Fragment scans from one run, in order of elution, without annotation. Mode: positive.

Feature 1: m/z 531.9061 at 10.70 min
57.033 100
59.049 64
81.031 8
99.080 38
101.096 6
115.075 16
117.091 34
157.122 79
158.124 9
175.132 17
177.118 6
206.139 8
215.163 19
233.174 16

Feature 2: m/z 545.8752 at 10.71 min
57.034 59
59.049 14
81.031 6
99.080 16
100.085 4
115.075 7
117.090 5
157.122 26
158.125 6
177.120 9
206.140 13
215.162 5
527.392 6
545.873 100

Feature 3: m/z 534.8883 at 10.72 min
57.033 100
59.049 61
81.031 30
99.080 43
115.075 15
117.091 25
157.122 98
158.126 11
175.132 12
177.119 21
206.140 25
215.164 24
233.174 14
429.281 10

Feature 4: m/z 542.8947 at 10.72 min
57.033 100
59.049 38
81.031 10
99.081 49
115.075 20
117.091 15
157.122 81
158.125 15
175.134 15
177.119 23
206.140 40
215.164 17
233.174 13
235.159 15

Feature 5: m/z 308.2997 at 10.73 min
55.054 47
57.069 31
81.069 92
83.086 50
95.085 100
97.101 66
100.112 29
109.103 44
114.098 29
119.083 36
149.135 29
273.262 30
291.272 51
308.296 42

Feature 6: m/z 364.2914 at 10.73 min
108.044 100
109.048 9
124.075 11
126.055 81
127.059 5
127.064 5
136.074 7
154.086 3
260.218 4
263.091 8
263.111 3
264.097 3
362.216 13
362.240 3

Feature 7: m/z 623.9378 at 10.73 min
59.048 13
81.031 8
87.044 100
89.060 6
101.060 16
117.091 29
133.085 8
145.087 6
175.134 14
200.121 22
203.127 19
229.143 8
233.173 12
261.167 6

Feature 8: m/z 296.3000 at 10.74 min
45.035 41
57.070 69
83.084 100
86.060 41
93.069 58
95.085 69
97.101 81
100.075 64
107.086 47
111.117 88
114.091 51
128.109 48
131.048 54
142.125 51

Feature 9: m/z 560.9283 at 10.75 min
57.033 54
59.049 40
99.080 70
101.097 17
115.075 27
117.090 54
157.122 100
158.126 9
175.133 41
177.117 8
215.164 29
233.174 16
291.222 7
349.258 6

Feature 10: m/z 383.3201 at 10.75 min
69.069 23
83.084 34
95.086 23
97.064 20
97.102 19
121.100 20
151.074 23
251.163 24
319.302 19
321.320 35
338.340 100
338.350 79
338.367 32
339.355 35

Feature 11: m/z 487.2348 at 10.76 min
89.059 6
107.013 7
109.069 8
119.092 4
142.938 19
149.106 5
165.092 5
171.076 4
367.281 9
367.299 6
407.278 6
469.189 5
472.375 5
487.233 100

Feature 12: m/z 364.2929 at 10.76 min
66.931 9
84.082 8
89.059 9
108.044 100
124.076 23
126.054 87
127.060 8
131.083 8
133.095 6
151.093 8
197.015 7
263.094 19
264.098 11
362.211 34

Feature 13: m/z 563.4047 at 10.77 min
57.033 100
59.049 67
81.031 23
99.080 42
115.075 22
117.091 33
157.122 95
158.125 12
175.133 19
177.118 21
206.140 28
215.164 24
233.175 14
235.160 11

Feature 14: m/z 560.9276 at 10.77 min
57.033 100
59.049 53
99.080 42
115.075 21
117.090 39
157.122 98
158.125 9
175.133 21
177.119 8
206.140 10
215.163 28
233.174 20
273.206 7
291.216 6

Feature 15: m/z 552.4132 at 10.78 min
57.033 79
59.049 100
81.070 5
99.081 28
101.096 6
115.075 22
117.091 93
118.094 6
157.122 40
158.125 5
175.133 42
176.138 4
233.176 19
291.218 6

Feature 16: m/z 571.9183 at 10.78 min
57.033 100
59.049 38
81.031 8
99.081 28
115.075 12
117.090 14
157.122 53
175.133 7
177.119 15
206.140 34
215.164 14
233.174 7
235.160 19
264.182 10

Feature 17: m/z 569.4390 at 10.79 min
57.033 100
59.049 52
81.031 7
99.080 45
101.096 7
115.076 14
117.091 23
157.122 80
175.132 13
177.118 12
206.139 23
215.164 17
233.174 13
235.162 11

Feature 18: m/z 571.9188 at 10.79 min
57.033 100
58.037 5
59.049 38
81.031 11
99.080 23
115.075 6
117.091 8
157.122 40
177.119 10
206.140 26
215.164 10
233.175 6
235.161 14
264.181 8

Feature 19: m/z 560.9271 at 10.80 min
57.033 100
59.049 69
81.032 8
99.080 30
115.076 13
117.091 26
157.122 72
158.126 6
175.133 16
177.120 7
206.140 10
215.165 20
233.175 16
273.206 6

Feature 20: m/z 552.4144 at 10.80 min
57.033 74
59.049 100
60.052 4
99.081 22
101.097 5
115.075 13
117.091 65
118.095 6
157.122 34
158.126 4
175.133 32
176.136 4
233.175 17
291.217 4

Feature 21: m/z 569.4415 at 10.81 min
57.033 100
59.049 49
81.031 9
99.080 35
115.075 13
117.091 19
157.122 67
175.133 12
177.119 10
206.140 21
215.164 18
233.174 14
235.161 13
264.181 7

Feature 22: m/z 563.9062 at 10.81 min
57.033 100
59.049 59
81.031 24
99.081 34
115.075 12
117.091 15
157.122 76
175.133 11
177.119 27
206.140 29
215.164 21
233.174 11
235.162 11
429.282 9

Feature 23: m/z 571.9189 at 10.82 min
57.033 100
59.049 40
81.031 11
81.070 4
99.081 20
115.075 6
117.091 7
157.122 31
177.119 12
206.140 23
215.164 9
233.174 5
235.161 13
264.182 7

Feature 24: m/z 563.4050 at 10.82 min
57.033 100
59.049 66
81.031 19
99.080 32
115.075 12
117.091 18
157.122 66
158.125 7
175.132 12
177.119 20
206.140 23
215.164 18
233.175 11
235.161 7

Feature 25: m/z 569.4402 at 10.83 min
57.033 100
59.049 46
81.031 6
99.080 38
115.075 12
117.091 19
157.122 68
175.133 12
177.119 9
206.140 24
215.163 18
233.175 14
235.160 13
264.183 7

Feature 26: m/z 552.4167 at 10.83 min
57.033 81
59.049 100
81.070 5
99.080 23
101.096 5
115.075 17
117.091 79
118.094 5
157.122 40
158.125 5
175.132 42
176.137 4
233.175 18
291.216 4

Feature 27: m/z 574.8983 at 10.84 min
57.033 48
58.037 4
59.050 13
81.031 6
99.081 11
117.092 4
157.123 19
177.117 5
206.139 9
215.163 5
233.174 4
235.160 9
264.180 5
574.893 100

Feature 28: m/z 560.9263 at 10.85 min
57.033 100
59.049 66
81.031 9
99.080 44
101.096 9
115.075 19
117.091 34
157.122 98
158.126 8
175.133 22
177.119 10
206.140 15
215.164 27
233.174 21

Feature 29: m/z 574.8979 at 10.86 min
57.033 62
59.049 33
99.080 59
117.090 18
157.122 73
158.127 14
175.132 14
177.117 26
206.142 46
207.145 15
215.170 19
235.161 22
235.171 15
574.889 100

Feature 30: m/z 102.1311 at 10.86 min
46.065 17
51.024 3
58.065 67
58.088 3
59.060 14
59.068 6
60.044 8
72.081 7
73.088 3
74.097 27
95.084 5
98.008 5
100.026 3
102.128 100

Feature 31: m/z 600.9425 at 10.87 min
57.033 91
59.049 35
99.080 46
115.075 24
117.091 40
157.122 100
175.133 21
177.120 17
206.139 49
215.164 29
233.173 15
235.161 32
264.182 18
273.204 16

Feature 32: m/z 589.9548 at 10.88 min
57.033 53
59.049 39
99.080 50
101.096 11
115.075 23
117.090 50
157.122 100
158.127 9
175.132 24
177.119 9
206.139 7
215.163 26
233.175 27
273.209 8

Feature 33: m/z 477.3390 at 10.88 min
79.055 6
89.061 6
91.058 6
155.087 5
157.122 7
177.107 6
216.104 8
283.206 5
296.177 7
303.102 6
327.269 6
475.290 6
475.339 14
477.332 100

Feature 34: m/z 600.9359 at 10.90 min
57.033 100
59.049 36
81.031 11
99.081 35
115.075 13
117.091 16
157.122 59
175.131 9
177.118 16
206.140 39
215.164 17
233.174 10
235.161 24
264.182 16

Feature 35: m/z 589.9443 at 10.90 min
57.033 100
59.049 66
81.031 8
99.080 43
101.096 8
115.075 18
117.091 34
157.122 90
175.133 19
177.119 9
206.140 13
215.164 18
233.174 18
273.204 9

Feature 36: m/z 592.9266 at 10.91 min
57.033 100
59.049 63
81.031 26
99.080 45
115.076 19
117.091 23
157.122 97
158.126 12
175.134 11
177.119 35
206.140 50
215.164 22
233.174 13
235.160 21

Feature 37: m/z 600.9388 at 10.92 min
57.033 100
59.049 43
81.031 11
99.081 25
115.075 7
117.091 7
157.122 44
177.119 11
206.139 29
215.163 12
235.160 18
264.181 12
293.203 7
600.935 9

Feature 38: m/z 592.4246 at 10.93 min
57.033 100
59.049 67
81.031 19
99.080 37
115.075 17
117.091 23
157.122 84
158.125 9
175.133 13
177.119 24
206.139 33
215.165 22
233.174 14
235.161 14

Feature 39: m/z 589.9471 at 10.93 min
57.033 100
59.049 66
81.031 9
99.081 34
101.097 7
115.076 16
117.091 29
157.122 82
158.126 7
175.133 20
177.119 9
206.140 15
215.164 21
233.176 20

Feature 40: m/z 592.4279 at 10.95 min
57.033 100
59.049 71
81.031 19
99.080 42
115.075 17
117.091 24
157.122 91
158.125 13
175.133 17
177.119 26
206.140 43
215.164 23
233.174 15
235.161 14

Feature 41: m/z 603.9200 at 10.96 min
57.033 47
59.049 15
81.030 5
99.081 16
117.091 4
157.122 27
158.125 6
177.118 5
206.139 15
215.163 5
235.158 8
235.167 5
293.201 5
603.914 100

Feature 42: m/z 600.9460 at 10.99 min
57.033 98
59.049 42
81.031 14
99.080 63
115.075 16
117.091 20
157.123 100
175.133 15
177.120 26
206.140 48
215.164 18
233.175 14
235.161 39
264.182 18

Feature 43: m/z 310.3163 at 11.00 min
55.054 57
57.069 60
69.070 44
83.086 72
95.086 84
97.101 100
109.102 57
111.080 47
111.116 74
114.091 53
121.101 46
128.108 55
135.116 53
293.283 55

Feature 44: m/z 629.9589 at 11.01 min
57.033 100
59.049 46
81.031 12
99.081 40
115.075 14
117.091 15
157.122 81
177.119 14
206.140 42
215.165 22
233.176 14
235.161 30
264.182 20
293.202 13

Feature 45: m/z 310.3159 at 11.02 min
55.054 46
57.070 68
69.070 55
83.085 88
95.086 52
97.064 42
97.102 86
100.076 37
111.116 53
114.091 46
135.116 36
275.273 58
293.284 48
310.312 100

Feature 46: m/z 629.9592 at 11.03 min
57.033 100
59.049 33
81.031 9
99.080 33
115.076 10
117.091 12
157.122 57
177.119 11
206.140 32
215.164 14
233.176 10
235.161 20
264.182 15
629.964 10

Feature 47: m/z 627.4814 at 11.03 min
57.033 93
59.049 40
99.080 56
101.096 10
115.076 17
117.091 25
157.122 100
175.134 12
206.140 28
215.164 19
233.174 20
235.161 21
261.705 11
264.182 12

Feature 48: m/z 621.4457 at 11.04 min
57.033 84
59.049 57
81.031 18
99.080 48
115.075 21
117.091 32
157.122 100
158.126 11
175.133 19
177.119 26
206.140 43
215.163 26
233.175 16
235.161 18

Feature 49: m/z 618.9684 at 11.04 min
57.033 70
59.049 46
99.080 41
101.096 10
115.075 20
117.091 32
157.122 100
158.125 7
175.133 14
177.120 8
206.141 15
215.164 26
233.175 23
291.215 7

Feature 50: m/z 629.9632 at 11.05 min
57.033 100
59.049 39
81.031 10
99.081 33
115.075 11
117.091 12
157.122 61
177.119 10
206.139 34
215.165 11
235.161 27
264.181 18
293.201 11
629.954 11

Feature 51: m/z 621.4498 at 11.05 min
57.033 86
59.049 42
81.031 15
99.080 51
115.076 17
117.091 26
157.122 100
158.126 10
175.133 15
177.119 22
206.140 42
215.164 24
233.175 18
235.160 14

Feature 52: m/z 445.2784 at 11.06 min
79.054 10
91.054 9
95.086 5
98.983 8
105.070 25
107.085 10
109.065 18
123.080 9
133.065 11
151.075 65
152.079 7
249.051 100
250.054 9
267.060 7

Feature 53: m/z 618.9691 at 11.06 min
57.033 73
59.049 52
99.080 51
101.096 12
115.075 21
117.091 31
157.122 100
158.126 10
175.133 25
177.118 11
206.140 17
215.164 22
233.174 28
291.217 9

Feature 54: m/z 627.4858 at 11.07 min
57.033 65
59.049 27
99.080 49
101.096 11
115.075 15
117.091 25
157.122 100
175.133 13
177.118 9
206.139 20
215.163 19
233.175 18
235.162 13
264.180 12

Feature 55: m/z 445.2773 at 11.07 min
79.054 8
91.054 7
95.086 9
98.984 5
105.070 21
107.085 7
109.065 11
123.080 7
133.064 10
151.075 52
152.078 5
183.102 6
249.052 100
250.056 10

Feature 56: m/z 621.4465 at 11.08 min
57.033 44
59.049 31
81.031 14
99.080 54
101.096 13
115.076 16
117.091 29
157.122 100
175.133 17
177.119 17
206.140 36
215.165 25
233.173 19
235.161 13

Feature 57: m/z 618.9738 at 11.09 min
57.034 43
59.049 28
99.081 49
101.096 14
115.076 24
117.092 31
157.122 100
158.126 12
175.133 14
177.120 9
206.138 11
215.164 27
233.175 26
273.203 11

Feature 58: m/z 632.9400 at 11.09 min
57.033 64
59.050 20
99.081 67
115.076 22
117.091 31
157.122 97
158.125 30
177.119 30
206.139 50
216.169 23
233.176 25
235.159 42
264.180 29
632.940 100

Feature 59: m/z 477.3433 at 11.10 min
95.088 9
98.984 13
123.051 8
148.091 5
209.104 6
213.095 5
261.186 6
277.087 7
292.184 7
418.406 6
458.311 8
458.327 7
475.296 6
477.339 100

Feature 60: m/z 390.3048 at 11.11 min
79.054 3
95.053 3
98.988 3
108.045 41
109.048 5
122.059 2
124.075 3
126.055 100
127.057 11
181.090 2
189.164 3
372.152 3
372.789 3
390.311 14

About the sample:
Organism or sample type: Salinispora arenicola
Acquired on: QToF Bruker Impact 2
Preparation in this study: Solid A1 agar culture 14 days at 28 C, biomass extracted 2 h with ethyl acetate, evaporated; analysed by LC-HRMS/MS on a Bruker Impact II QToF.
This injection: extract: ethyl acetate; strain: SH-78; setting: solid culture; medium: A1 solid agar medium; material: culture extract; time: 14 days
Title: Salinispora Arenicola Culture Solide 14 jours Acetate
